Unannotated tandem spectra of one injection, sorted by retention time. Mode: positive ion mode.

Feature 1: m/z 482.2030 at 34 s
very strong [>60%]: 120.0803 / 166.0869. medium [5-25%]: 121.0848 / 131.0494 / 149.0581 / 167.0908. weak [<5%]: 237.0291.

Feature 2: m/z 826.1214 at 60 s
very strong [>60%]: 622.0294. medium [5-25%]: 188.0704 / 205.0978 / 623.0333. weak [<5%]: 189.0750 / 206.1011 / 621.9150 / 624.0374.

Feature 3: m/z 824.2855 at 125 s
very strong [>60%]: 425.1425. medium [5-25%]: 107.0493 / 157.0470 / 319.1003 / 426.1460. weak [<5%]: 185.0423 / 309.0958 / 383.0656 / 420.1878 / 575.1638.

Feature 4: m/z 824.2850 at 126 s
very strong [>60%]: 425.1424. medium [5-25%]: 107.0491 / 157.0477 / 319.1014 / 426.1454. weak [<5%]: 185.0419 / 309.0950 / 383.0660 / 420.1869 / 575.1664.

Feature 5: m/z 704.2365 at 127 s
very strong [>60%]: 107.0483. strong [25-60%]: 353.0405 / 353.0750 / 469.1221. medium [5-25%]: 140.0681 / 295.0349 / 335.0679 / 354.0824 / 411.0832 / 439.0699 / 441.1083 / 470.1260 / 497.1160 / 603.1578.

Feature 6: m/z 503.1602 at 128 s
very strong [>60%]: 107.0495. medium [5-25%]: 108.0539 / 158.9960 / 177.0057 / 219.0150 / 234.9921 / 251.0441 / 275.0448 / 291.9900 / 292.9957 / 295.0361 / 313.0426 / 353.0405 / 353.0774.

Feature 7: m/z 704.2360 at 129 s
very strong [>60%]: 107.0493. strong [25-60%]: 353.0516 / 353.0741 / 469.1212. medium [5-25%]: 140.0686 / 295.0365 / 313.0405 / 335.0636 / 354.0831 / 411.0840 / 425.1380 / 441.1078 / 470.1241 / 497.1215.

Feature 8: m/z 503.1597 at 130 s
very strong [>60%]: 107.0494. medium [5-25%]: 108.0525 / 158.9972 / 177.0083 / 219.0155 / 234.9899 / 237.0250 / 275.0495 / 292.9958 / 295.0330 / 313.0446 / 353.0386 / 353.0780 / 469.1261.

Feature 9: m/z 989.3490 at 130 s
very strong [>60%]: 587.1952. strong [25-60%]: 588.1982. medium [5-25%]: 107.0491 / 319.1020 / 589.2021. weak [<5%]: 481.1527 / 899.2704.

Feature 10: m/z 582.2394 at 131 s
very strong [>60%]: 107.0493 / 319.1005. medium [5-25%]: 108.0512 / 203.0524. weak [<5%]: 117.0557 / 135.0646 / 157.0463 / 177.0082 / 257.1017 / 337.1057 / 353.0394 / 353.0767 / 381.1036 / 573.1326.

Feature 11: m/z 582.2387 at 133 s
very strong [>60%]: 107.0490 / 319.0992. medium [5-25%]: 108.0534 / 203.0511. weak [<5%]: 105.0482 / 117.0580 / 157.0493 / 275.0451 / 353.0544 / 381.1003 / 481.1490.

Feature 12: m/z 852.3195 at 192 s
very strong [>60%]: 439.1583. medium [5-25%]: 107.0497 / 171.0633 / 333.1152 / 440.1605. weak [<5%]: 185.0417 / 309.0944 / 383.0634 / 441.1620.

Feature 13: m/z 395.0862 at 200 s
very strong [>60%]: 393.2118. medium [5-25%]: 203.0017 / 214.9989 / 234.9911 / 237.0268 / 238.9964 / 305.0283 / 307.0705 / 349.0828. weak [<5%]: 107.0541 / 179.0004 / 216.9782 / 289.0613.

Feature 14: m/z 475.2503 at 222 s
very strong [>60%]: 473.2362. strong [25-60%]: 475.2488.

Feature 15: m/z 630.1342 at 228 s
very strong [>60%]: 303.0515 / 331.1009. strong [25-60%]: 395.0300. medium [5-25%]: 85.0287 / 219.0182 / 304.0521 / 324.0240 / 325.0298 / 332.1039 / 334.0644 / 377.0187 / 419.0300 / 476.0800 / 503.0505.

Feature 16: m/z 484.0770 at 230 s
very strong [>60%]: 303.0500 / 377.0194 / 395.0290. strong [25-60%]: 324.0226 / 325.0327. medium [5-25%]: 185.0446 / 304.0543 / 359.0075 / 378.0225 / 396.0329 / 397.0361 / 481.1631. weak [<5%]: 326.0341 / 482.1747.

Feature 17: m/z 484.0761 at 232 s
very strong [>60%]: 303.0499 / 325.0341 / 377.0195 / 395.0296. strong [25-60%]: 324.0257. medium [5-25%]: 185.0439 / 304.0515 / 340.9865 / 359.0075 / 378.0175 / 396.0341 / 481.1693.

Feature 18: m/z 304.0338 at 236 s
very strong [>60%]: 153.0183 / 229.0493 / 257.0449. strong [25-60%]: 98.9767 / 137.0261 / 201.0551 / 285.0366. medium [5-25%]: 109.0261 / 165.0148 / 201.0061 / 219.0178 / 274.0468.

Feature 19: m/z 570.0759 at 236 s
very strong [>60%]: 303.0496. strong [25-60%]: 325.0330 / 377.0192 / 395.0297. medium [5-25%]: 271.0417 / 304.0549 / 324.0253 / 378.0217 / 487.0854 / 503.0530 / 521.0596 / 527.0468 / 529.0977. weak [<5%]: 227.0531.

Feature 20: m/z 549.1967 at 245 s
very strong [>60%]: 107.0494 / 147.0441 / 303.0499. medium [5-25%]: 108.0531 / 121.0286 / 148.0477 / 177.0554 / 225.0904 / 304.0550. weak [<5%]: 127.0390 / 157.0464 / 159.0287 / 201.0551 / 305.0604.

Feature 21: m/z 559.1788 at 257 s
very strong [>60%]: 121.0282 / 171.0631 / 305.0635 / 559.1743. strong [25-60%]: 107.0486 / 429.1139. medium [5-25%]: 129.0319 / 139.0389 / 140.0667 / 147.0450 / 265.0713 / 283.0801 / 323.0710 / 453.1387.

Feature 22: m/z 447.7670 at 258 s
very strong [>60%]: 445.2055. strong [25-60%]: 333.0799. medium [5-25%]: 446.2103. weak [<5%]: 313.1601 / 334.0833 / 335.0938.

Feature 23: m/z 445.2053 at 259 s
very strong [>60%]: 445.2057. strong [25-60%]: 333.0803. weak [<5%]: 155.0291 / 185.0408 / 201.0395 / 249.0280 / 267.0421 / 291.0382 / 313.1642 / 334.0857 / 335.0965 / 347.1414 / 442.2535 / 443.2162.

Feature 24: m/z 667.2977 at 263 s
very strong [>60%]: 353.1147 / 478.1976. strong [25-60%]: 385.1370 / 479.1972 / 510.2248. medium [5-25%]: 297.1202 / 325.1157 / 329.1508 / 354.1186 / 355.1245 / 386.1425 / 480.2043 / 511.2280 / 622.0276.

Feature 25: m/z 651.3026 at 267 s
very strong [>60%]: 462.2019 / 494.2304. strong [25-60%]: 337.1113 / 338.1183 / 369.1472 / 495.2338. medium [5-25%]: 370.1547 / 371.1572 / 434.2052 / 436.2212 / 463.2054 / 496.2381 / 599.2463 / 619.2775.

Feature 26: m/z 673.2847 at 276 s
very strong [>60%]: 673.2849. strong [25-60%]: 641.2605 / 642.2640. medium [5-25%]: 334.1291 / 345.1395 / 361.1170 / 362.1239 / 393.1384 / 462.2031 / 484.1873 / 495.2383 / 516.2098 / 517.1860 / 549.2089.

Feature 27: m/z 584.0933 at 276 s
very strong [>60%]: 317.0662 / 338.0374 / 339.0496 / 543.1166. strong [25-60%]: 271.0438 / 409.0456. medium [5-25%]: 127.0386 / 227.0557 / 318.0714 / 391.0413 / 501.0930 / 517.0659 / 535.0811 / 544.1135.

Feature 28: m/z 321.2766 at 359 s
very strong [>60%]: 209.1517. medium [5-25%]: 210.1535 / 321.2779. weak [<5%]: 127.0725 / 189.0059.

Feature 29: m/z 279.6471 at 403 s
very strong [>60%]: 184.0737. strong [25-60%]: 124.9986 / 198.9664 / 216.9812 / 240.0983. medium [5-25%]: 86.0949 / 104.1074 / 136.9308 / 146.9994 / 154.9442 / 162.9460 / 180.9580 / 181.0265 / 190.9641.

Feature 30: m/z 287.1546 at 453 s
very strong [>60%]: 180.0809. medium [5-25%]: 181.0857 / 198.1162. weak [<5%]: 195.0924.

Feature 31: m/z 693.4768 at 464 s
very strong [>60%]: 693.4775. medium [5-25%]: 184.0759 / 306.2794 / 337.2736. weak [<5%]: 599.4976.

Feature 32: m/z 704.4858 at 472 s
very strong [>60%]: 184.0736. medium [5-25%]: 185.0761 / 575.5067 / 704.4871. weak [<5%]: 125.0027 / 270.3191 / 576.5051.

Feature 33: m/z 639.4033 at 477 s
very strong [>60%]: 639.4031. medium [5-25%]: 563.3523 / 581.3649 / 582.3681 / 621.3965 / 622.3973. weak [<5%]: 547.3308 / 564.3546 / 603.3850.

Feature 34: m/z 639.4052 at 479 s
very strong [>60%]: 639.4041. strong [25-60%]: 581.3571. medium [5-25%]: 563.3540 / 564.3560 / 582.3683 / 621.3908 / 622.4031. weak [<5%]: 490.2951 / 533.3218 / 547.3425 / 565.3622.

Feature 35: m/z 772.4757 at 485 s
very strong [>60%]: 277.1808 / 613.4485. strong [25-60%]: 614.4520 / 631.4579. medium [5-25%]: 137.0602 / 249.1856 / 278.1851 / 295.1921 / 337.2747 / 351.2172 / 615.4572 / 632.4617 / 754.4694 / 772.4776.

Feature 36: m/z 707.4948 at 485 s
very strong [>60%]: 707.4929. medium [5-25%]: 184.0749. weak [<5%]: 291.2357 / 519.4038 / 705.3799.

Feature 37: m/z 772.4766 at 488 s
very strong [>60%]: 277.1820 / 613.4471. strong [25-60%]: 195.0035 / 614.4519 / 631.4588. medium [5-25%]: 137.0591 / 184.0749 / 249.1864 / 278.1841 / 320.2248 / 337.2759 / 351.2188 / 615.4663 / 632.4675.

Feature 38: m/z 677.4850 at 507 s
very strong [>60%]: 677.4848. strong [25-60%]: 184.0739. weak [<5%]: 365.1394 / 549.5059 / 576.5169.

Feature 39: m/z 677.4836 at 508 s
very strong [>60%]: 184.0742 / 677.4828. medium [5-25%]: 185.0764.

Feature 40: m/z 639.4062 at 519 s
very strong [>60%]: 639.4052. strong [25-60%]: 581.3614. medium [5-25%]: 475.2837 / 489.2997 / 533.3282 / 582.3672 / 583.3716. weak [<5%]: 547.3430 / 548.3398 / 621.3864 / 637.3839 / 637.4162 / 637.4797.

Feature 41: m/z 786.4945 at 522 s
very strong [>60%]: 277.1810 / 613.4503. strong [25-60%]: 614.4513 / 645.4777 / 646.4786. medium [5-25%]: 137.0625 / 184.0746 / 249.1855 / 278.1837 / 306.2821 / 320.2240 / 351.2208 / 615.4597 / 786.4926.

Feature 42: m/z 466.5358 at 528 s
very strong [>60%]: 466.5379. medium [5-25%]: 341.3079. weak [<5%]: 98.9851 / 127.0161 / 155.0104 / 183.0412 / 242.2874 / 342.3092.

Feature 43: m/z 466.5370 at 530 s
very strong [>60%]: 466.5364. medium [5-25%]: 341.3081. weak [<5%]: 98.9851 / 127.0136 / 155.0117 / 183.0414 / 201.0527 / 342.3126.

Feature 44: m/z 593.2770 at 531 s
very strong [>60%]: 593.2783. medium [5-25%]: 533.2602 / 534.2560 / 590.2529 / 591.2556. weak [<5%]: 109.1030 / 137.1304 / 497.4191 / 535.2599 / 590.3578.

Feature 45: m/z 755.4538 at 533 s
very strong [>60%]: 184.0739. strong [25-60%]: 277.1815 / 611.4313. medium [5-25%]: 137.0604 / 249.1868 / 278.1847 / 335.2582 / 612.4365 / 613.4358. weak [<5%]: 185.0771 / 231.1742 / 295.1911 / 351.2180 / 629.4449.

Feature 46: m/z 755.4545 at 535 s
very strong [>60%]: 184.0741. strong [25-60%]: 277.1818 / 611.4319. medium [5-25%]: 137.0603 / 249.1866 / 612.4352. weak [<5%]: 185.0808 / 231.1746 / 278.1840 / 295.1924 / 335.2587 / 613.4418 / 629.4387.

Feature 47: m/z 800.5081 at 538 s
very strong [>60%]: 277.1826 / 306.2802 / 613.4489. strong [25-60%]: 184.0752 / 614.4466 / 659.4922. medium [5-25%]: 137.0591 / 249.1850 / 278.1866 / 307.2873 / 320.2253 / 351.2222 / 660.4927 / 800.5096.

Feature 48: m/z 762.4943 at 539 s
very strong [>60%]: 184.0744. strong [25-60%]: 277.1817 / 589.4498. medium [5-25%]: 185.0777 / 278.1843 / 590.4521 / 621.4772 / 622.4781 / 760.5889. weak [<5%]: 137.0589 / 249.1869 / 320.2233 / 591.4564 / 759.5759.

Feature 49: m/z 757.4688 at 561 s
very strong [>60%]: 184.0746. strong [25-60%]: 277.1812 / 613.4490. medium [5-25%]: 137.0603 / 249.1853 / 278.1859 / 614.4534. weak [<5%]: 185.0771 / 231.1759 / 295.1917 / 337.2762 / 351.2176 / 615.4537 / 631.4584.

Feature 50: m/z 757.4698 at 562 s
very strong [>60%]: 184.0742. strong [25-60%]: 277.1815 / 613.4501. medium [5-25%]: 137.0598 / 249.1863 / 278.1858 / 337.2763 / 614.4553. weak [<5%]: 185.0770 / 231.1750 / 295.1923 / 351.2198 / 615.4554 / 631.4573.

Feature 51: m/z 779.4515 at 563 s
very strong [>60%]: 653.4396 / 779.4497. strong [25-60%]: 654.4463. medium [5-25%]: 146.9804 / 184.0749 / 277.1812 / 335.1810 / 373.2000 / 589.4506 / 655.4446 / 671.4507. weak [<5%]: 499.2146 / 599.5100 / 635.4919.

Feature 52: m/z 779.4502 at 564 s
very strong [>60%]: 653.4438 / 779.4539. strong [25-60%]: 184.0735 / 654.4441. medium [5-25%]: 277.1851 / 278.1873 / 317.1694 / 335.1810 / 577.5204 / 599.5032 / 655.4568 / 671.4608. weak [<5%]: 146.9832 / 721.4821.

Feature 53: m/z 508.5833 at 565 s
very strong [>60%]: 508.5835. weak [<5%]: 156.0764.

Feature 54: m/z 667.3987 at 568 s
very strong [>60%]: 541.3893 / 667.3957. strong [25-60%]: 148.9991 / 542.3920. medium [5-25%]: 387.1605 / 519.4086 / 543.3985 / 559.4025. weak [<5%]: 95.0849 / 262.2585 / 467.2544 / 520.4082 / 560.4045 / 597.4261.

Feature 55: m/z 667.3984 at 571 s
very strong [>60%]: 541.3888 / 667.3980. strong [25-60%]: 148.9993 / 542.3929. medium [5-25%]: 519.4060 / 520.4113 / 543.3961 / 559.3959. weak [<5%]: 387.1597 / 467.2531 / 525.4174 / 541.3230 / 664.4408 / 664.9442.

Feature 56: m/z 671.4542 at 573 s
very strong [>60%]: 671.4521. medium [5-25%]: 148.9998 / 335.1863 / 336.1868 / 337.2772 / 391.2098 / 542.3881 / 547.3926 / 575.5051 / 668.4134 / 669.3974. weak [<5%]: 338.2828 / 392.2122 / 543.3983.

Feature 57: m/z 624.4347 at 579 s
very strong [>60%]: 622.0312. medium [5-25%]: 497.4219 / 540.0081. weak [<5%]: 475.9959 / 477.9917 / 558.0180.

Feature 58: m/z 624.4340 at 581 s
very strong [>60%]: 622.0317. medium [5-25%]: 540.0087 / 621.3113. weak [<5%]: 475.9956 / 477.9911 / 497.4226 / 558.0189 / 622.3143.

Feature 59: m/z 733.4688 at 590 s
very strong [>60%]: 277.1815 / 589.4490. strong [25-60%]: 590.4525 / 595.4754. medium [5-25%]: 137.0607 / 231.1768 / 249.1862 / 278.1849 / 295.1901 / 313.2755 / 351.2187 / 591.4595 / 596.4775 / 607.4613.

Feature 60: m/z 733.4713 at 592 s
very strong [>60%]: 277.1820 / 589.4497. strong [25-60%]: 590.4541 / 595.4747. medium [5-25%]: 137.0607 / 231.1759 / 249.1867 / 278.1844 / 295.1904 / 313.2764 / 351.2189 / 591.4548 / 596.4788 / 607.4612.

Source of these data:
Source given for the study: food metagenome
Instrument: maXis
Study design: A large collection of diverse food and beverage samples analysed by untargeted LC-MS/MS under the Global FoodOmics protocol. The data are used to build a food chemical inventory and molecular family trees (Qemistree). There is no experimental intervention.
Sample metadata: method: dilution 1x; material: zucchini blossom
Project: GFOP - subsets - Qemistree
Tags: food, global foodomics
Repository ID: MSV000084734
